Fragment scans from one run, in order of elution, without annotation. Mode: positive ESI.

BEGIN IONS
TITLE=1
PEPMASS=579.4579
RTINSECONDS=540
295.2245 61
307.2230 168
308.2254 35
579.4605 999
END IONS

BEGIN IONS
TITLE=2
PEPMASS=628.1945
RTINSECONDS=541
223.0628 553
225.0425 210
281.0512 158
285.0085 321
299.0607 429
355.0694 999
356.0694 306
357.0681 200
359.0274 234
371.1005 233
END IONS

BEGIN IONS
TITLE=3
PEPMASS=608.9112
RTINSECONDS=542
87.0448 71
285.0078 59
307.2228 210
308.2251 54
321.2409 118
355.0704 131
547.2662 97
605.4768 999
606.4786 724
607.2908 634
END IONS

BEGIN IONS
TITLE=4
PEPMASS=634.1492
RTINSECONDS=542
223.0631 270
224.0636 137
225.0602 199
301.0583 264
356.0715 227
357.0673 428
358.0654 232
359.0632 163
361.0265 136
634.1500 999
END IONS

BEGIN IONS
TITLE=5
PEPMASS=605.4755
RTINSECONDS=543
87.0456 5
307.2236 178
308.2272 26
321.2393 91
322.2444 27
603.4195 7
605.4752 999
END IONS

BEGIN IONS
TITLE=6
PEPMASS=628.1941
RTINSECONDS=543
223.0633 687
225.0432 214
281.0509 210
285.0089 346
299.0606 460
355.0691 999
356.0707 365
357.0673 195
359.0278 254
371.1005 227
END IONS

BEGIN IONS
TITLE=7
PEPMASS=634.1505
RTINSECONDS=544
223.0628 211
224.0633 135
286.0109 141
300.0624 180
355.0669 162
356.0695 234
357.0668 381
358.0693 219
631.4941 131
634.1469 999
END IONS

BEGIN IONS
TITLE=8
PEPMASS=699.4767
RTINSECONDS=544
117.0907 107
233.1719 38
699.4778 999
END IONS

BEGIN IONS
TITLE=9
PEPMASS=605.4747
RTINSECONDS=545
307.2233 179
308.2270 25
309.2292 7
321.2394 105
322.2417 26
547.2711 13
603.4092 18
605.4756 999
END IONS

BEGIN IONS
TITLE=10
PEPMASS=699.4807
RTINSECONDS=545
117.0908 53
175.1295 47
699.4781 999
END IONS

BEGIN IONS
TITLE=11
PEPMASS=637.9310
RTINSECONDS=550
87.0458 999
158.9617 264
226.9495 597
390.8552 242
617.9042 342
635.1450 305
635.4258 267
END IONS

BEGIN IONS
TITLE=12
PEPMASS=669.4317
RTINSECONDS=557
87.0462 114
226.9533 36
355.2681 35
361.2356 53
599.4288 128
600.4305 65
646.9341 40
669.4304 999
END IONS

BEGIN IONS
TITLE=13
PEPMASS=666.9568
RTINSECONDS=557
87.0455 890
361.2476 238
599.4291 999
646.4391 231
663.4431 229
665.4361 197
END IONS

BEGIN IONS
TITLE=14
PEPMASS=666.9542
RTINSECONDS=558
87.0446 999
200.6205 261
203.1275 261
599.4291 772
END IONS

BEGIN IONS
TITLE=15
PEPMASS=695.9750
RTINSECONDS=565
87.0445 999
203.1224 180
226.9482 165
END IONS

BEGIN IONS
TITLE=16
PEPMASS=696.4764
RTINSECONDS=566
87.0451 999
145.0872 269
203.1237 340
261.1693 460
675.4540 301
END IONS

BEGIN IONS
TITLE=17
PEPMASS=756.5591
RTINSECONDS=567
115.0735 38
117.0916 100
157.1004 37
175.1310 75
233.1752 34
389.2524 42
447.2895 68
563.3754 64
756.5582 999
END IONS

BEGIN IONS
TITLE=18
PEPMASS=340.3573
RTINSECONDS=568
88.0764 194
340.3572 999
END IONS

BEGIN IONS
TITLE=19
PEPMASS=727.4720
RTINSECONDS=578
87.0447 286
725.5035 74
725.8318 82
727.4714 999
END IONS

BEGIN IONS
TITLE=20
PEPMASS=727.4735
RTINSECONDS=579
87.0442 214
203.1240 45
704.9775 40
705.4846 40
727.4742 999
END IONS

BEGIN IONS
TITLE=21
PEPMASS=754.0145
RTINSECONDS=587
87.0453 999
157.1219 159
175.1332 194
203.1237 202
261.1668 170
591.3817 208
751.5192 166
END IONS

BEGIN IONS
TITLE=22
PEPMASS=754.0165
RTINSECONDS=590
87.0462 999
203.1267 355
261.1713 249
733.4890 241
734.0000 213
END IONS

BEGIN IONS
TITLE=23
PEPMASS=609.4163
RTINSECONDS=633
87.0437 40
90.9783 66
117.0921 48
158.9666 42
351.2217 50
409.2676 58
447.2940 96
505.3369 54
563.3773 66
609.4127 999
END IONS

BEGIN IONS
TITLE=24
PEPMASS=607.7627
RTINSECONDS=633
175.1318 533
216.9245 546
389.2563 599
438.2875 513
447.2962 999
467.8174 773
505.3277 999
506.3366 739
563.3763 839
END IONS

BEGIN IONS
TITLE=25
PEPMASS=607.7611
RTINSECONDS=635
90.9765 742
389.2440 604
438.7902 706
444.7778 574
447.2869 999
467.3080 951
505.3353 634
563.3774 784
604.4099 867
605.4071 736
END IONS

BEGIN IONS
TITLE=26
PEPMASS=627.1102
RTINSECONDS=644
158.9618 596
216.9200 423
226.9523 999
285.0074 205
355.0702 205
447.2854 190
624.0287 507
625.4102 215
END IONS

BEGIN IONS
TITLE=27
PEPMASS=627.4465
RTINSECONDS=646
117.0923 596
158.9640 726
216.9213 683
226.9485 999
389.2496 495
409.2668 511
438.2852 518
496.3355 540
505.3328 550
621.4161 559
END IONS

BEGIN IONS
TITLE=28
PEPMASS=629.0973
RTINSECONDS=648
117.0923 34
158.9638 49
175.1353 33
226.9462 36
389.2504 66
409.2635 49
447.2884 64
563.3729 40
621.4199 73
629.0966 999
END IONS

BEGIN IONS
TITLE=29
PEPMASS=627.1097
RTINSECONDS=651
158.9639 726
216.9210 762
226.9507 508
389.2486 875
438.2845 946
447.2986 999
448.2994 503
505.3329 510
563.3798 704
621.4193 637
END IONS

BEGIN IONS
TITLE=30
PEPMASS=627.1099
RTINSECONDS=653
117.0899 467
157.1031 541
158.9635 783
216.9231 802
226.9499 934
389.2498 578
447.2946 999
467.3073 478
505.3374 746
621.4161 845
END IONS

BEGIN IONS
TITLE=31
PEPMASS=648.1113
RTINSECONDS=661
90.9769 42
117.0907 44
226.9506 61
409.7658 43
447.2909 61
467.3143 40
505.3311 57
621.4178 50
646.4256 76
648.1066 999
END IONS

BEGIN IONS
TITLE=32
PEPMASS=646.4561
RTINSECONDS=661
186.1227 481
226.9497 622
389.2538 470
409.2728 530
409.7729 750
438.2841 999
447.2920 835
467.3331 470
505.3365 485
563.3843 490
END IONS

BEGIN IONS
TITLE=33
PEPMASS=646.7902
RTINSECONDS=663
117.0907 589
157.1035 801
158.9641 647
175.1325 708
351.2195 729
389.2490 643
438.7900 597
447.2926 999
505.3319 844
563.3723 697
END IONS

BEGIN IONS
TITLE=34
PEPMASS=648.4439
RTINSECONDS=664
175.1324 39
186.1237 40
226.9515 60
313.1975 37
389.2449 60
447.2934 48
496.8296 37
505.3347 41
563.3733 40
648.4421 999
END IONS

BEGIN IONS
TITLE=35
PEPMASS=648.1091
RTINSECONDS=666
117.0903 44
389.2503 62
409.2675 73
438.2904 42
447.2908 63
467.3096 58
505.3330 50
563.3754 65
621.4227 49
648.1078 999
END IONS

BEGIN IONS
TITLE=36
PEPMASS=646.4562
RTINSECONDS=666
175.1306 387
389.2534 520
409.2654 550
438.2910 650
447.2915 999
467.3105 321
496.3347 382
505.3350 559
563.3724 395
621.4220 547
END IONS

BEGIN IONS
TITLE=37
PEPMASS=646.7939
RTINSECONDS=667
117.0921 639
389.2519 929
409.2629 717
409.7705 641
438.2906 732
447.2915 999
496.3296 569
505.3323 878
563.3763 704
621.4147 891
END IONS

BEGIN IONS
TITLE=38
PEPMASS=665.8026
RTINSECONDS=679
87.0445 167
90.9774 152
158.9637 376
226.9508 999
233.1730 120
313.1984 130
380.2480 157
409.2715 143
447.2922 169
663.4375 132
END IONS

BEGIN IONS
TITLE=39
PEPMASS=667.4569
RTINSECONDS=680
87.0458 66
90.9765 90
117.0906 74
158.9634 174
226.9508 295
389.2516 71
438.2874 74
447.2938 74
496.3308 68
667.4584 999
END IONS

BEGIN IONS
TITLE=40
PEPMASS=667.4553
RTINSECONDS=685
117.0909 51
158.9622 54
226.9508 101
380.2452 49
389.2509 84
409.2692 44
447.2928 52
563.3804 51
621.4182 45
667.4553 999
END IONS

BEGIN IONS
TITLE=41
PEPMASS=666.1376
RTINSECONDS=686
158.9638 369
226.9507 999
380.2493 322
389.2494 389
438.2884 310
447.2905 487
496.3301 435
505.3362 464
563.3822 322
621.4162 495
END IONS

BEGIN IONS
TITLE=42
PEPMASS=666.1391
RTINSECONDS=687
117.0901 489
158.9628 849
226.9510 999
380.2521 444
389.2495 586
438.2897 448
447.2914 762
496.3278 507
563.3772 680
621.4269 480
END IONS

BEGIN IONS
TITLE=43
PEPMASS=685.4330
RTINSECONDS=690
158.9632 61
226.9505 100
667.4514 110
667.7924 48
668.1255 27
683.4464 30
685.4343 999
END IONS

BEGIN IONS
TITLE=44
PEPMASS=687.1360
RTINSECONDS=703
409.2669 44
438.2912 67
447.2972 50
496.3320 40
496.8249 39
505.3342 53
563.3800 59
621.4189 60
679.4603 47
687.1392 999
END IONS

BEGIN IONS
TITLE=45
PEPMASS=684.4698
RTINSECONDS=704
226.9525 482
389.2509 505
409.2666 494
438.2861 999
447.2947 862
467.3094 934
505.3361 648
525.3522 535
563.3895 513
621.4234 640
END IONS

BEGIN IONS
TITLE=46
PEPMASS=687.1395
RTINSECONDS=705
380.2474 45
389.2515 52
409.2667 41
438.2892 43
447.2926 50
467.3065 42
621.4163 55
679.4576 54
685.4377 43
687.1388 999
END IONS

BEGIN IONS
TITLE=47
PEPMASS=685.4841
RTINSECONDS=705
87.0446 682
380.2482 563
389.2498 641
438.2894 711
447.2923 825
496.3333 798
505.3342 999
563.3785 704
621.4188 898
679.4608 747
END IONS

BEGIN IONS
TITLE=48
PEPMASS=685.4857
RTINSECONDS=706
117.0904 806
380.2474 620
389.2486 774
409.2694 671
438.2888 788
447.2943 999
467.3063 588
496.3268 697
621.4162 568
679.4612 607
END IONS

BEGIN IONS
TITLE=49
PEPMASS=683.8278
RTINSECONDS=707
117.0918 837
380.2452 796
389.2502 632
438.2915 673
447.2941 835
467.3073 903
496.3309 880
505.3364 999
563.3749 782
679.4600 750
END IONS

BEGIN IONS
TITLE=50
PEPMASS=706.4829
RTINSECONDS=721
87.0453 95
117.0928 62
158.9631 136
226.9508 323
298.9729 57
351.2224 69
686.8034 149
687.1281 88
704.4747 77
706.4827 999
END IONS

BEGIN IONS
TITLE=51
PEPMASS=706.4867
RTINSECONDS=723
158.9635 90
226.9498 248
380.2464 63
389.2532 71
409.2668 68
447.2913 57
563.3702 51
621.4255 63
687.1317 68
706.4841 999
END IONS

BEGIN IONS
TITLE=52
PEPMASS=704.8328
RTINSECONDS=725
117.0928 182
158.9645 279
186.1259 126
226.9505 999
362.9278 160
389.2503 136
447.2965 140
467.3055 135
505.3297 140
679.4622 131
END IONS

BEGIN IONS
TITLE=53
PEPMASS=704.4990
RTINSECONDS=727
158.9644 212
175.1351 151
226.9515 999
362.9295 193
389.2497 136
438.2869 221
447.2969 205
496.3297 176
505.3330 172
621.4196 134
END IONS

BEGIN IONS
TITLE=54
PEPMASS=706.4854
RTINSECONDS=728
117.0903 36
226.9513 70
389.2553 40
409.2634 57
467.3068 43
505.3350 44
525.3493 57
621.4146 40
679.4659 48
706.4871 999
END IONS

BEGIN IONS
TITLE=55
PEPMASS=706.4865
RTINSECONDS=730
186.1237 43
226.9508 98
409.2705 57
438.2895 56
447.2916 54
467.3105 74
496.3298 60
621.4225 48
679.4605 71
706.4864 999
END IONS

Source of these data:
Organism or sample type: Mus musculus
MS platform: maXis
Preparation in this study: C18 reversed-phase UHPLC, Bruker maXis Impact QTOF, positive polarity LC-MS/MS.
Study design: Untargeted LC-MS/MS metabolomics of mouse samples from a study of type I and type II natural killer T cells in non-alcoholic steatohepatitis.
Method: C18 reversed-phase UHPLC, positive mode, maXis Impact
Data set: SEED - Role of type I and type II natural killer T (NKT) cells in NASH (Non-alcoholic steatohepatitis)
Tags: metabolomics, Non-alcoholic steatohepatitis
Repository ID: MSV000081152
